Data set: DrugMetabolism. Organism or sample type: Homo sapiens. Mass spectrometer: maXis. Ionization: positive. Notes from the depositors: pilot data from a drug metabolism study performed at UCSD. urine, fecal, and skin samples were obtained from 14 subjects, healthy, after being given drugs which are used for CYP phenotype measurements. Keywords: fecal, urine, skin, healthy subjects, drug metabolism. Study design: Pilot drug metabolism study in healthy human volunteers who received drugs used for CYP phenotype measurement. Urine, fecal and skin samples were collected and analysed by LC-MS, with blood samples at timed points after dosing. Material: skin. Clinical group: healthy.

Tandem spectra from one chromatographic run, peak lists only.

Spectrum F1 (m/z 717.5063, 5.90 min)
Peak m/z = 81.0267; 99.0764; 117.0878; 133.0848; 157.1039; 175.1322; 186.1224; 215.1466; 233.1692; 244.1642; 273.1849; 302.2097; 325.2017; 331.2156; 389.2465; 447.3075; 505.3354; 563.3732; 679.4565; 714.5085; 715.4487; 715.5178
INTENSITY = 29; 25; 68; 21; 23; 57; 61; 41; 18; 27; 38; 30; 34; 20; 39; 18; 49; 24; 26; 22; 24; 100

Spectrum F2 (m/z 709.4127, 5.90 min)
Peak m/z = 87.0399; 99.0767; 108.0824; 115.0709; 117.0864; 137.1049; 146.1125; 157.1168; 175.1309; 195.1434; 204.1518; 233.1752; 262.1988; 291.2172; 320.2373; 337.1048; 365.1368; 366.1403; 706.4697; 707.3984; 707.4728; 709.4139
INTENSITY = 7; 7; 18; 5; 26; 17; 6; 9; 31; 5; 12; 31; 11; 7; 5; 10; 22; 5; 7; 47; 21; 100

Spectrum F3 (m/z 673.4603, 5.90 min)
Peak m/z = 87.0408; 101.0917; 108.0863; 115.0714; 117.0844; 133.0832; 145.0799; 157.1214; 175.1340; 186.1232; 200.1216; 210.1210; 229.1403; 233.1767; 287.6939; 291.2126; 417.2476; 423.3576; 606.8939; 670.4658; 671.4597; 671.5075
INTENSITY = 56; 10; 10; 16; 16; 8; 9; 13; 11; 9; 26; 10; 20; 13; 9; 8; 14; 13; 8; 13; 46; 100

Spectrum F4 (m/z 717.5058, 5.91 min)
Peak m/z = 99.0768; 101.0926; 115.0716; 117.0880; 157.1004; 157.1198; 175.1334; 186.1232; 215.1448; 233.1748; 244.1668; 273.1880; 302.2098; 325.1964; 389.2508; 447.2909; 505.3354; 563.3743; 621.4225; 679.4687; 715.5347; 717.5143
INTENSITY = 31; 25; 31; 86; 47; 21; 80; 100; 58; 41; 66; 46; 33; 35; 37; 23; 40; 23; 19; 27; 70; 29

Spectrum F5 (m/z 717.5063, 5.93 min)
Peak m/z = 81.0252; 99.0768; 101.0912; 115.0718; 117.0874; 157.1005; 157.1194; 175.1310; 186.1235; 215.1446; 233.1736; 244.1665; 273.1875; 302.2074; 331.2274; 389.2523; 447.2960; 505.3359; 563.3787; 621.4168; 679.4567; 715.5319
INTENSITY = 24; 26; 20; 24; 75; 31; 27; 44; 100; 73; 29; 59; 51; 20; 26; 35; 57; 32; 37; 25; 23; 42

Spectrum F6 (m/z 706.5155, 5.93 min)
Peak m/z = 87.0396; 99.0759; 101.0920; 108.0826; 115.0722; 117.0878; 137.1044; 166.1261; 175.1317; 195.1467; 204.1524; 215.1613; 233.1738; 262.1959; 291.2173; 309.2261; 337.1057; 365.1376; 367.2775; 702.9540; 703.4557; 703.9623
INTENSITY = 18; 29; 14; 96; 31; 76; 61; 49; 100; 16; 36; 13; 72; 28; 28; 16; 19; 41; 18; 84; 44; 14

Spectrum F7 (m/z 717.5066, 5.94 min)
Peak m/z = 99.0759; 101.0916; 115.0720; 117.0872; 157.1025; 157.1196; 175.1304; 186.1219; 215.1438; 233.1744; 244.1661; 273.1863; 302.2090; 331.2252; 389.2548; 447.2937; 448.3000; 505.3326; 563.3733; 621.4188; 679.4576; 715.5309
INTENSITY = 33; 25; 21; 72; 36; 27; 54; 100; 98; 30; 56; 37; 39; 33; 30; 55; 22; 45; 49; 45; 26; 36

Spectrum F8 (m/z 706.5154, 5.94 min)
Peak m/z = 87.0396; 99.0749; 101.0929; 108.0821; 115.0726; 117.0880; 137.1049; 157.1202; 166.1250; 175.1318; 204.1522; 233.1749; 234.1803; 262.1963; 291.2158; 309.2312; 365.1383; 367.2693; 425.3093; 702.9536; 703.4548; 703.9589
INTENSITY = 21; 10; 20; 39; 30; 76; 70; 29; 21; 100; 38; 78; 10; 40; 28; 12; 25; 16; 12; 50; 45; 17

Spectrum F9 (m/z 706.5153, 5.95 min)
Peak m/z = 87.0393; 99.0759; 101.0920; 108.0825; 115.0712; 117.0877; 137.1052; 157.1192; 166.1257; 175.1315; 195.1481; 204.1539; 224.1689; 233.1738; 262.1966; 291.2200; 349.2581; 365.1359; 702.4570; 702.9553; 703.4589; 703.9639
INTENSITY = 17; 26; 27; 81; 42; 71; 66; 30; 60; 100; 31; 54; 19; 94; 41; 34; 18; 26; 14; 66; 32; 15

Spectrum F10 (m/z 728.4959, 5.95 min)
Peak m/z = 137.1037; 157.1216; 186.1202; 215.1436; 233.1765; 255.1548; 273.1880; 331.2330; 337.1054; 415.3540; 447.2949; 505.3412; 679.4496; 724.4642; 724.9661; 725.4728; 725.5497; 726.0205; 726.4685; 726.5259; 726.9796; 728.4963
INTENSITY = 1; 1; 2; 2; 1; 1; 1; 1; 1; 1; 1; 1; 1; 1; 5; 3; 2; 3; 2; 2; 1; 100

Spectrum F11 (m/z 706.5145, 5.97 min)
Peak m/z = 87.0389; 99.0768; 101.0931; 108.0829; 115.0714; 117.0876; 137.1047; 157.1213; 166.1261; 173.1156; 175.1314; 195.1465; 204.1530; 233.1746; 262.1951; 291.2167; 365.1331; 367.2694; 425.3121; 483.3524; 702.9540; 703.4577
INTENSITY = 20; 22; 12; 47; 30; 61; 45; 18; 31; 9; 100; 22; 66; 79; 34; 44; 18; 12; 13; 15; 14; 19

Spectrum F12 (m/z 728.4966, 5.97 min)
Peak m/z = 87.0390; 117.0888; 157.0943; 157.1239; 175.1322; 186.1217; 215.1431; 233.1757; 244.1652; 273.1854; 302.2146; 563.3752; 718.0077; 724.4617; 724.9689; 725.4992; 725.5486; 726.0155; 726.4814; 726.5186; 726.9901; 728.4967
INTENSITY = 1; 2; 1; 1; 2; 2; 1; 1; 2; 1; 1; 1; 1; 1; 3; 2; 4; 2; 2; 2; 1; 100

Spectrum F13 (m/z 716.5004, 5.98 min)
Peak m/z = 115.0719; 117.0876; 157.1202; 175.1315; 186.1227; 214.1377; 215.1452; 233.1734; 244.1643; 272.1782; 273.1852; 302.2072; 389.2548; 445.2763; 447.2939; 505.3331; 563.3774; 621.4187; 713.4734; 713.9757; 714.4748; 714.9822
INTENSITY = 17; 30; 19; 26; 62; 27; 44; 16; 38; 16; 29; 18; 26; 22; 19; 26; 23; 18; 100; 85; 45; 28

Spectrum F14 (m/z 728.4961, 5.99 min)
Peak m/z = 87.0400; 99.0758; 108.0829; 115.0715; 117.0866; 137.1046; 166.1237; 175.1343; 186.1190; 215.1419; 234.8314; 235.1589; 273.1841; 331.2302; 389.2687; 505.3363; 561.3647; 725.5387; 726.0296; 726.4844; 726.5432; 728.4940
INTENSITY = 2; 5; 3; 2; 5; 3; 4; 3; 2; 3; 2; 2; 2; 3; 2; 2; 2; 9; 6; 4; 7; 100

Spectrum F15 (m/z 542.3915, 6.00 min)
Peak m/z = 81.0278; 115.1084; 117.0866; 173.1537; 175.1264; 185.1307; 193.1251; 214.1584; 231.1964; 233.1738; 243.1740; 251.1937; 273.1620; 282.2781; 283.2790; 300.3130; 429.2904; 506.3011; 539.4285; 539.5461; 540.4370; 540.5372
INTENSITY = 47; 88; 39; 100; 18; 54; 15; 71; 37; 15; 19; 21; 16; 29; 18; 21; 14; 14; 80; 21; 34; 18

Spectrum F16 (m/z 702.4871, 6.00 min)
Peak m/z = 87.0387; 108.0789; 115.0716; 117.0863; 137.1036; 166.1231; 175.1298; 186.1213; 200.1161; 204.1544; 229.1402; 231.1576; 233.1776; 258.1640; 259.1633; 287.1966; 309.2267; 365.1333; 699.4653; 699.5083; 700.5155; 702.4836
INTENSITY = 94; 31; 100; 63; 25; 23; 85; 24; 90; 42; 75; 40; 89; 56; 27; 43; 31; 34; 51; 35; 39; 32

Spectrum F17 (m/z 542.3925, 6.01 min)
Peak m/z = 81.0269; 101.0924; 115.1085; 117.0857; 173.1525; 175.1273; 185.1339; 214.1541; 231.1918; 261.1494; 283.2839; 284.2899; 294.2364; 371.2373; 383.3424; 429.2760; 445.3120; 462.2835; 539.4262; 539.5516; 540.4360; 540.5397
INTENSITY = 44; 10; 100; 37; 44; 13; 54; 29; 15; 17; 16; 16; 7; 15; 8; 11; 9; 9; 61; 35; 22; 11

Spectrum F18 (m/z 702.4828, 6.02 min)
Peak m/z = 81.0256; 87.0389; 101.0937; 108.0846; 115.0702; 117.0857; 175.1320; 200.1197; 203.1234; 229.1416; 258.1711; 261.1689; 264.1895; 287.1843; 319.2132; 365.1349; 417.2481; 457.2741; 533.3170; 699.4726; 699.5305; 700.4918
INTENSITY = 17; 30; 20; 11; 10; 13; 20; 100; 11; 27; 13; 15; 14; 14; 11; 24; 24; 12; 10; 20; 25; 10

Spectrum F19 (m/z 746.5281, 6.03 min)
Peak m/z = 81.0271; 99.0739; 117.0875; 177.1213; 186.1262; 215.1475; 233.1757; 244.1642; 273.1880; 331.2108; 387.2440; 389.2536; 429.2819; 447.3035; 503.3063; 505.3285; 621.4072; 679.4574; 743.5663; 744.5161; 744.8463; 746.5315
INTENSITY = 42; 23; 65; 25; 67; 33; 82; 100; 74; 28; 24; 42; 23; 35; 25; 32; 25; 43; 66; 27; 91; 51

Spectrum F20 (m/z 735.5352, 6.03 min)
Peak m/z = 99.0796; 108.0820; 115.0710; 117.0866; 137.1024; 157.1190; 166.1286; 175.1293; 204.1559; 224.1714; 233.1741; 291.2136; 337.1043; 349.2571; 367.2738; 447.2952; 483.3558; 731.9732; 732.4897; 732.5457; 733.5000; 733.5431
INTENSITY = 15; 36; 22; 63; 21; 21; 32; 62; 39; 13; 53; 14; 100; 15; 13; 12; 13; 16; 18; 16; 26; 34

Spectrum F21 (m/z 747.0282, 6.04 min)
Peak m/z = 99.0764; 115.0725; 117.0882; 175.1320; 185.1168; 186.1215; 215.1449; 233.1729; 244.1641; 273.1885; 302.2090; 331.2276; 389.2569; 447.2938; 505.3331; 563.3709; 679.4575; 743.5370; 744.5245; 744.8456; 745.1786; 745.5145
INTENSITY = 36; 22; 49; 34; 19; 100; 66; 44; 56; 68; 33; 26; 30; 32; 23; 28; 40; 23; 20; 70; 51; 97

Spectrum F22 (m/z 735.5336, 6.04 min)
Peak m/z = 99.0757; 101.0915; 108.0827; 117.0871; 137.1048; 157.1220; 166.1259; 173.1139; 175.1296; 204.1549; 233.1742; 262.1990; 267.1762; 291.2198; 320.2373; 320.7377; 337.1060; 367.2742; 438.2867; 467.3138; 732.5634; 733.5109
INTENSITY = 20; 19; 78; 53; 42; 24; 39; 20; 100; 22; 64; 45; 17; 31; 17; 19; 40; 19; 17; 17; 27; 24

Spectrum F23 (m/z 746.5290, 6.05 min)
Peak m/z = 99.0761; 115.0728; 117.0867; 157.1004; 157.1210; 175.1311; 186.1229; 215.1446; 233.1753; 235.1613; 244.1668; 273.1855; 291.2161; 302.2075; 389.2551; 447.2929; 505.3409; 563.3757; 621.4122; 679.4635; 737.4979; 744.8438
INTENSITY = 37; 26; 95; 25; 22; 43; 99; 72; 42; 28; 100; 80; 22; 43; 38; 38; 40; 46; 24; 28; 27; 37

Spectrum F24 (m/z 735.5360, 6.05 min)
Peak m/z = 87.0385; 99.0779; 101.0916; 108.0814; 115.0725; 117.0885; 118.0929; 137.1039; 157.1214; 159.1376; 166.1248; 175.1322; 195.1481; 204.1523; 233.1739; 234.1783; 262.1973; 291.2182; 320.2412; 425.3135; 732.5046; 733.4900
INTENSITY = 14; 12; 16; 35; 41; 67; 11; 50; 27; 13; 35; 100; 22; 57; 82; 11; 20; 28; 13; 19; 11; 11

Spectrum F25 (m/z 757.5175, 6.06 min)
Peak m/z = 99.0783; 117.0884; 175.1291; 185.1177; 186.1229; 215.1434; 244.1642; 302.2077; 360.2471; 445.2327; 446.2471; 447.2892; 457.3073; 563.3729; 737.4971; 746.5240; 753.4866; 754.5173; 754.5647; 755.0422; 755.5518; 757.5176
INTENSITY = 1; 2; 2; 1; 2; 3; 1; 1; 1; 1; 1; 1; 1; 1; 1; 1; 1; 1; 2; 2; 6; 100

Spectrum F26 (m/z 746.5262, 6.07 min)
Peak m/z = 81.0267; 99.0763; 101.0927; 115.0739; 117.0879; 157.1013; 157.1195; 175.1312; 186.1230; 215.1440; 233.1731; 244.1650; 273.1868; 302.2093; 302.7099; 331.2271; 389.2516; 447.2926; 505.3348; 563.3715; 621.4162; 744.8441
INTENSITY = 34; 33; 29; 25; 72; 34; 25; 48; 81; 100; 28; 84; 84; 39; 27; 35; 33; 40; 27; 30; 24; 27

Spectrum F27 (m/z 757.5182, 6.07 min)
Peak m/z = 117.0915; 133.0816; 175.1324; 186.1240; 215.1480; 233.1760; 244.1658; 273.1863; 302.2092; 331.7309; 389.2520; 457.3132; 563.3746; 621.4226; 737.4965; 746.5254; 753.5442; 753.6338; 754.5134; 755.0402; 755.5411; 757.5180
INTENSITY = 1; 1; 1; 2; 1; 1; 1; 1; 1; 1; 2; 1; 1; 1; 1; 1; 1; 1; 1; 4; 5; 100

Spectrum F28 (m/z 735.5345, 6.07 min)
Peak m/z = 87.0386; 99.0762; 101.0915; 108.0826; 115.0730; 117.0876; 137.1044; 157.1199; 166.1268; 175.1322; 195.1480; 204.1535; 224.1692; 233.1743; 234.1743; 262.1962; 291.2162; 291.7181; 320.2374; 349.2578; 367.2697; 425.3097
INTENSITY = 11; 17; 22; 49; 22; 69; 58; 19; 27; 100; 23; 47; 10; 77; 11; 37; 39; 10; 9; 10; 14; 18

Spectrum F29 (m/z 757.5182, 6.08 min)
Peak m/z = 117.0871; 175.1288; 186.1234; 215.1450; 244.1641; 273.1856; 302.2089; 360.2504; 389.2541; 389.2709; 447.2992; 505.3393; 563.3671; 747.0209; 747.5335; 748.0334; 753.5572; 754.5341; 755.0370; 755.4713; 755.5465; 757.5178
INTENSITY = 2; 1; 1; 1; 1; 2; 1; 1; 1; 1; 1; 1; 1; 1; 1; 1; 1; 1; 4; 1; 6; 100

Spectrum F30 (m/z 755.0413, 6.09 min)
Peak m/z = 81.0268; 87.0385; 115.0696; 117.0865; 157.0999; 175.1316; 186.1206; 215.1480; 273.1858; 331.2300; 360.7504; 389.2497; 439.3611; 505.3267; 679.4631; 751.5298; 751.6075; 752.5021; 752.5699; 753.4924; 753.5338; 755.0405
INTENSITY = 13; 12; 21; 24; 18; 22; 15; 18; 13; 17; 13; 19; 12; 15; 15; 26; 13; 14; 15; 18; 25; 100

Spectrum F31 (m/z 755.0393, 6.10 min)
Peak m/z = 115.0721; 175.1290; 186.1223; 215.1426; 244.1702; 273.1856; 302.2049; 302.7079; 337.1050; 389.2559; 447.3032; 457.3167; 506.3364; 561.3597; 563.3834; 679.4386; 746.5311; 751.5215; 751.6077; 752.5265; 753.4748; 755.0369
INTENSITY = 30; 34; 64; 41; 49; 83; 52; 34; 34; 34; 36; 37; 32; 40; 28; 31; 45; 52; 26; 31; 42; 100

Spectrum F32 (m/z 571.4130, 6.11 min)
Peak m/z = 81.0272; 115.1076; 116.1118; 117.0873; 135.1135; 173.1552; 175.1329; 185.1345; 214.1571; 229.1945; 231.1981; 233.1769; 243.1694; 267.1610; 289.2420; 311.2257; 407.2985; 427.3098; 486.3395; 568.4691; 569.4344; 569.5043
INTENSITY = 36; 35; 16; 22; 11; 30; 29; 23; 69; 12; 31; 23; 27; 12; 13; 14; 16; 26; 10; 12; 100; 24

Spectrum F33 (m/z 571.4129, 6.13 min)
Peak m/z = 81.0272; 87.0371; 115.1082; 117.0878; 163.1445; 173.1516; 174.1599; 185.1337; 214.1565; 231.1946; 233.1727; 243.1790; 255.1586; 272.1939; 295.2325; 301.2141; 338.1133; 349.2549; 363.9924; 371.2356; 429.2852; 569.4382
INTENSITY = 23; 13; 50; 52; 9; 100; 9; 63; 21; 44; 8; 19; 9; 19; 9; 9; 9; 11; 8; 15; 16; 80

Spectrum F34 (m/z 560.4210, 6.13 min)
Peak m/z = 83.0820; 101.0926; 108.0781; 115.1085; 117.0866; 118.0896; 132.0852; 133.0856; 135.1006; 171.1345; 173.1505; 174.1380; 174.1551; 175.1314; 233.1755; 279.2284; 291.2219; 408.3032; 504.3332; 540.4604; 557.4428; 558.3815
INTENSITY = 8; 11; 7; 42; 100; 13; 7; 7; 13; 7; 36; 11; 7; 73; 22; 13; 15; 9; 8; 8; 7; 7

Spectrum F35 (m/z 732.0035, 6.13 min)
Peak m/z = 87.0392; 99.0751; 101.0911; 108.0826; 115.0727; 117.0871; 137.1039; 157.1204; 166.1231; 175.1324; 195.1476; 200.1216; 204.1519; 215.1517; 229.1420; 233.1748; 258.1654; 262.1963; 287.1815; 291.2172; 621.4100; 729.5473
INTENSITY = 47; 26; 24; 63; 23; 73; 51; 27; 38; 100; 22; 38; 29; 20; 23; 73; 21; 35; 16; 44; 18; 25

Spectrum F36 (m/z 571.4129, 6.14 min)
Peak m/z = 81.0264; 101.0920; 115.1068; 116.1122; 117.0896; 139.0697; 173.1513; 175.1301; 185.1328; 214.1549; 215.1584; 231.1966; 232.1922; 243.1753; 272.1944; 317.1687; 337.1059; 369.2757; 429.2880; 485.3428; 487.3197; 569.4382
INTENSITY = 34; 13; 52; 11; 38; 8; 88; 16; 65; 46; 9; 17; 7; 18; 13; 10; 13; 7; 8; 10; 7; 100

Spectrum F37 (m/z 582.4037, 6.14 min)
Peak m/z = 137.0593; 137.0890; 173.1523; 185.1214; 214.1525; 221.1363; 273.1547; 278.2201; 357.2273; 357.9297; 379.2894; 393.3657; 406.3492; 543.4767; 558.0233; 561.5013; 579.3546; 579.4135; 579.4625; 579.4998; 580.1774; 582.4013
INTENSITY = 1; 1; 1; 1; 2; 1; 1; 1; 1; 1; 1; 1; 1; 1; 1; 4; 2; 6; 2; 2; 1; 100

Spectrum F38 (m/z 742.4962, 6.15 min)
Peak m/z = 81.0259; 87.0400; 99.0759; 101.0913; 115.0695; 117.0882; 157.1102; 175.1340; 186.1227; 194.1039; 215.1445; 233.1739; 244.1652; 273.1904; 293.1950; 445.2733; 447.2896; 561.3624; 739.5684; 740.0396; 740.5740; 742.4935
INTENSITY = 4; 6; 7; 5; 9; 11; 5; 7; 10; 4; 12; 7; 7; 5; 4; 4; 7; 5; 24; 6; 12; 100

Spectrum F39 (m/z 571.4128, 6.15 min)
Peak m/z = 81.0253; 101.0905; 115.1083; 116.1100; 117.0888; 173.1538; 174.1600; 175.1302; 185.1316; 214.1545; 231.1944; 233.1736; 243.1766; 277.2140; 317.1720; 337.1024; 371.2379; 427.2991; 429.2769; 487.3210; 567.2081; 569.4412
INTENSITY = 24; 9; 34; 7; 27; 85; 6; 7; 59; 55; 15; 22; 24; 7; 16; 10; 8; 10; 17; 8; 6; 100

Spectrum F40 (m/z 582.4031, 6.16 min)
Peak m/z = 93.0655; 115.1065; 145.1008; 167.0708; 173.1499; 195.1426; 214.1500; 244.2130; 265.1413; 265.2509; 267.1574; 272.1996; 449.2100; 543.4873; 558.0078; 561.5108; 562.5201; 579.3199; 579.4258; 579.4943; 580.4407; 582.4017
INTENSITY = 1; 1; 2; 1; 2; 1; 1; 1; 1; 1; 1; 1; 1; 1; 2; 3; 1; 2; 3; 2; 4; 100

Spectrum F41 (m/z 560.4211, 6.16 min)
Peak m/z = 99.0792; 100.0837; 115.0717; 115.1102; 116.1113; 117.0883; 118.0920; 147.1115; 158.1259; 173.1530; 174.1578; 175.1293; 180.1046; 195.1328; 233.1756; 286.0211; 291.2173; 309.2238; 425.3110; 457.9459; 481.3639; 557.4008
INTENSITY = 4; 5; 10; 19; 7; 100; 5; 4; 4; 36; 6; 45; 4; 4; 23; 4; 11; 5; 4; 4; 4; 5

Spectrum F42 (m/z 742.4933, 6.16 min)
Peak m/z = 115.0709; 117.0875; 157.1132; 175.1302; 215.1431; 217.1028; 233.1753; 244.1623; 258.1592; 273.1872; 299.0634; 311.2980; 496.3302; 505.3344; 563.3766; 680.4595; 738.5264; 739.5690; 740.0189; 740.5348; 740.5729; 742.4911
INTENSITY = 8; 12; 7; 9; 6; 7; 7; 7; 6; 7; 7; 6; 6; 6; 7; 7; 10; 35; 7; 11; 28; 100

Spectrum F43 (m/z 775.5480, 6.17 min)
Peak m/z = 81.0258; 99.0758; 101.0920; 117.0887; 157.1004; 186.1224; 214.1362; 215.1433; 233.1750; 244.1634; 273.1881; 302.2057; 302.7079; 331.2242; 337.1043; 447.2941; 505.3324; 621.4208; 737.5076; 771.5813; 773.5289; 773.5688
INTENSITY = 27; 34; 47; 69; 34; 100; 31; 81; 26; 82; 77; 44; 32; 31; 38; 27; 32; 30; 27; 33; 36; 60

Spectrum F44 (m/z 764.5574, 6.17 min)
Peak m/z = 87.0375; 99.0769; 101.0924; 108.0813; 115.0727; 117.0879; 137.1039; 138.1101; 157.1210; 166.1256; 175.1301; 176.1373; 204.1535; 224.1705; 233.1740; 262.1918; 291.2139; 309.2270; 745.5171; 760.5671; 761.5531; 762.5532
INTENSITY = 17; 28; 15; 65; 45; 100; 18; 20; 24; 23; 86; 15; 18; 14; 69; 31; 32; 18; 14; 14; 17; 23

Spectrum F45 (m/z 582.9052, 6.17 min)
Peak m/z = 97.0601; 109.0972; 115.1137; 127.1641; 166.1263; 174.1555; 214.1557; 217.2147; 301.2338; 309.2254; 364.2010; 382.3624; 413.3799; 431.8953; 467.2976; 558.0237; 561.4457; 579.4241; 579.9276; 580.4117; 581.3342; 582.9078
INTENSITY = 2; 3; 5; 3; 2; 2; 4; 2; 3; 3; 2; 3; 2; 3; 3; 5; 2; 3; 3; 7; 4; 100

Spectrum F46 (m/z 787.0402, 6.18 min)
Peak m/z = 101.0934; 117.0863; 175.1286; 185.1162; 186.1243; 277.2130; 291.2109; 337.1052; 338.1050; 365.1361; 366.1356; 371.2233; 505.3293; 563.3770; 621.4132; 783.5489; 783.5895; 783.8699; 784.0591; 784.5558; 784.6002; 787.0380
INTENSITY = 3; 5; 4; 3; 6; 3; 3; 5; 5; 20; 8; 3; 5; 3; 4; 11; 19; 4; 7; 11; 9; 100

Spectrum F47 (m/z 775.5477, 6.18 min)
Peak m/z = 99.0767; 117.0882; 157.1008; 157.1191; 175.1326; 186.1222; 206.1383; 215.1443; 233.1761; 244.1643; 273.1848; 302.2078; 302.7096; 389.2629; 447.3016; 505.3357; 563.3807; 621.4189; 679.4643; 771.5908; 773.5851; 775.5433
INTENSITY = 46; 60; 34; 36; 60; 100; 40; 74; 44; 64; 80; 46; 35; 48; 55; 33; 40; 42; 31; 35; 42; 34

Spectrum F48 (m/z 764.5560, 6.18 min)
Peak m/z = 99.0771; 101.0919; 108.0820; 115.0724; 117.0883; 137.1037; 157.1220; 166.1244; 175.1299; 204.1512; 233.1756; 262.1941; 291.2149; 309.2300; 325.2710; 337.1013; 349.2575; 407.3001; 425.3130; 761.5316; 762.0469; 762.6107
INTENSITY = 9; 22; 57; 26; 84; 40; 29; 30; 91; 32; 100; 40; 41; 11; 11; 12; 17; 11; 10; 14; 13; 11

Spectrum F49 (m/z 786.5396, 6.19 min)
Peak m/z = 117.0843; 175.1320; 195.1510; 233.1741; 244.1682; 337.1045; 365.1378; 366.1443; 389.2711; 445.2382; 447.2832; 563.3788; 679.4563; 782.5817; 783.1737; 783.5485; 783.5909; 783.8668; 784.0649; 784.1994; 784.5747; 786.5364
INTENSITY = 2; 3; 2; 2; 2; 1; 5; 2; 2; 2; 2; 2; 2; 1; 1; 6; 13; 2; 7; 3; 9; 100

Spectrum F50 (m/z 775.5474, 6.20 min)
Peak m/z = 81.0260; 99.0769; 101.0923; 115.0706; 117.0877; 175.1311; 185.1142; 186.1237; 214.1353; 215.1447; 233.1753; 244.1653; 273.1856; 302.2061; 331.2261; 360.2488; 389.2531; 447.2949; 505.3383; 563.3740; 621.4113; 679.4576
INTENSITY = 25; 30; 32; 27; 74; 56; 22; 69; 25; 100; 39; 89; 92; 71; 26; 29; 37; 25; 33; 32; 30; 37

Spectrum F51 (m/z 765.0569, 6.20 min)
Peak m/z = 87.0385; 99.0762; 101.0943; 108.0826; 115.0729; 117.0865; 137.1057; 157.1188; 166.1254; 175.1318; 176.1344; 195.1485; 204.1520; 215.1631; 233.1746; 262.1947; 291.2166; 291.7165; 320.2370; 349.2573; 367.2686; 425.3079
INTENSITY = 15; 18; 15; 52; 29; 66; 51; 30; 38; 82; 13; 19; 39; 12; 100; 34; 33; 13; 11; 14; 16; 16

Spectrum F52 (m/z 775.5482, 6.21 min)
Peak m/z = 99.0769; 101.0922; 115.0720; 117.0869; 157.1021; 157.1203; 175.1308; 186.1230; 206.1400; 214.1356; 215.1444; 233.1740; 244.1646; 273.1856; 302.2077; 331.2282; 389.2556; 447.2926; 505.3332; 563.3784; 621.4218; 679.4601
INTENSITY = 44; 31; 31; 55; 26; 38; 55; 96; 26; 31; 86; 27; 100; 79; 43; 34; 27; 47; 43; 37; 33; 27

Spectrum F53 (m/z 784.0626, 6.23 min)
Peak m/z = 117.0867; 175.1302; 186.1243; 215.1463; 233.1742; 244.1651; 291.2216; 302.2071; 331.2282; 365.1346; 389.2573; 423.3667; 486.3398; 505.3384; 563.3810; 679.4639; 737.5042; 775.5462; 776.0704; 776.5426; 781.5752; 784.0601
INTENSITY = 27; 19; 41; 21; 19; 23; 18; 30; 16; 38; 23; 18; 18; 20; 24; 37; 16; 29; 17; 16; 30; 100

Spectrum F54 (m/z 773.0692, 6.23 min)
Peak m/z = 99.0763; 101.0923; 115.0712; 117.0877; 157.1015; 157.1204; 175.1313; 186.1237; 215.1436; 233.1736; 244.1666; 273.1863; 302.2086; 331.2229; 389.2521; 447.2936; 505.3344; 563.3764; 621.4218; 679.4573; 737.5002; 771.5150
INTENSITY = 31; 28; 32; 55; 38; 24; 62; 88; 88; 39; 100; 78; 47; 33; 45; 59; 46; 31; 53; 40; 35; 88

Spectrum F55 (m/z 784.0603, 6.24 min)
Peak m/z = 115.0733; 117.0845; 157.1171; 175.1308; 186.1238; 215.1478; 233.1731; 244.1663; 273.1877; 283.2629; 302.2097; 365.1411; 447.2965; 563.3793; 605.5453; 621.4227; 679.4575; 737.4954; 776.0446; 781.1737; 781.5718; 784.0623
INTENSITY = 23; 22; 17; 30; 39; 19; 28; 49; 19; 26; 38; 45; 18; 26; 18; 21; 18; 16; 17; 16; 40; 100

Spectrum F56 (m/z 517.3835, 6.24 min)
Peak m/z = 99.0755; 108.0841; 117.0834; 137.1075; 142.1205; 149.0570; 157.1198; 166.1223; 173.0746; 174.0633; 175.1334; 179.0656; 233.1154; 233.1933; 243.1583; 261.1529; 291.2191; 347.1775; 387.2371; 404.2408; 515.3873; 517.3865
INTENSITY = 5; 8; 8; 6; 5; 4; 4; 10; 4; 3; 6; 3; 57; 3; 5; 6; 5; 4; 5; 4; 26; 100

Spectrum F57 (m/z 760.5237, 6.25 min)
Peak m/z = 87.0402; 99.0766; 101.0916; 108.0822; 115.0717; 117.0880; 118.0927; 137.1047; 157.1204; 159.1366; 166.1259; 175.1308; 195.1467; 200.1194; 204.1538; 224.1680; 233.1732; 258.1643; 262.1956; 291.2148; 309.2264; 349.2566
INTENSITY = 11; 39; 14; 33; 43; 68; 11; 53; 35; 13; 48; 100; 18; 10; 42; 10; 81; 11; 44; 38; 16; 15

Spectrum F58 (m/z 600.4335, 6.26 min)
Peak m/z = 81.0273; 87.0404; 101.0948; 115.1100; 117.0884; 173.1521; 175.1389; 185.1325; 214.1534; 231.1941; 231.2475; 233.1740; 243.1785; 279.2328; 289.2457; 365.1365; 387.2769; 412.3753; 505.3485; 597.4525; 598.4392; 600.4280
INTENSITY = 43; 16; 13; 44; 55; 100; 16; 51; 59; 20; 13; 57; 15; 16; 16; 45; 13; 17; 14; 30; 24; 41

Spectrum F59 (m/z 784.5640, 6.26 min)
Peak m/z = 115.0708; 117.0858; 157.1029; 157.1147; 175.1286; 186.1251; 233.1765; 283.1693; 338.1041; 365.1442; 445.2755; 447.2979; 505.3353; 563.3752; 621.4211; 622.4188; 679.4518; 781.5914; 782.5264; 782.5901; 783.0496; 784.5687
INTENSITY = 19; 57; 28; 28; 34; 81; 22; 20; 18; 40; 31; 33; 20; 34; 25; 18; 29; 32; 33; 29; 42; 100

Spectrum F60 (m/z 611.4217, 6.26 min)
Peak m/z = 95.0828; 99.0373; 165.0794; 173.1543; 207.0196; 243.1895; 269.1375; 295.2256; 331.2859; 341.2700; 394.1771; 397.2360; 411.3648; 420.3317; 423.3600; 424.3671; 425.3772; 426.3809; 608.4745; 608.5276; 609.4538; 611.4242
INTENSITY = 2; 2; 2; 3; 2; 2; 2; 2; 2; 2; 2; 2; 5; 2; 17; 5; 3; 2; 4; 3; 7; 100

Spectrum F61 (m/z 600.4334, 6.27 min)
Peak m/z = 81.0251; 101.0919; 115.1097; 117.0865; 173.1529; 174.1548; 175.1333; 185.1311; 214.1538; 231.1873; 233.1709; 243.1726; 301.2179; 317.1726; 319.1883; 365.1405; 371.2524; 445.3157; 487.3311; 597.3990; 597.4601; 598.4238
INTENSITY = 51; 14; 76; 35; 68; 22; 31; 65; 100; 28; 26; 37; 29; 22; 13; 24; 16; 13; 18; 22; 19; 13

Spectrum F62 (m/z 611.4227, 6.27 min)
Peak m/z = 81.0284; 95.0797; 115.1071; 117.0840; 173.1523; 182.0259; 189.1138; 196.0004; 205.1944; 206.1979; 214.1512; 233.1736; 243.1713; 423.3647; 425.3766; 426.3781; 441.8716; 607.5129; 609.3849; 609.4427; 609.4809; 611.4235
INTENSITY = 3; 2; 2; 2; 1; 1; 2; 1; 4; 2; 1; 2; 3; 2; 4; 2; 1; 2; 2; 3; 3; 100

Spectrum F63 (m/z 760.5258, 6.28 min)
Peak m/z = 87.0405; 99.0791; 101.0917; 108.0820; 115.0727; 117.0862; 137.1053; 157.1198; 166.1266; 175.1326; 195.1492; 200.1198; 204.1535; 215.1646; 229.1391; 233.1749; 258.1626; 262.1953; 291.2175; 349.2679; 367.2747; 425.3155
INTENSITY = 29; 29; 52; 91; 26; 82; 50; 52; 44; 89; 22; 34; 56; 25; 19; 100; 21; 42; 38; 24; 17; 19
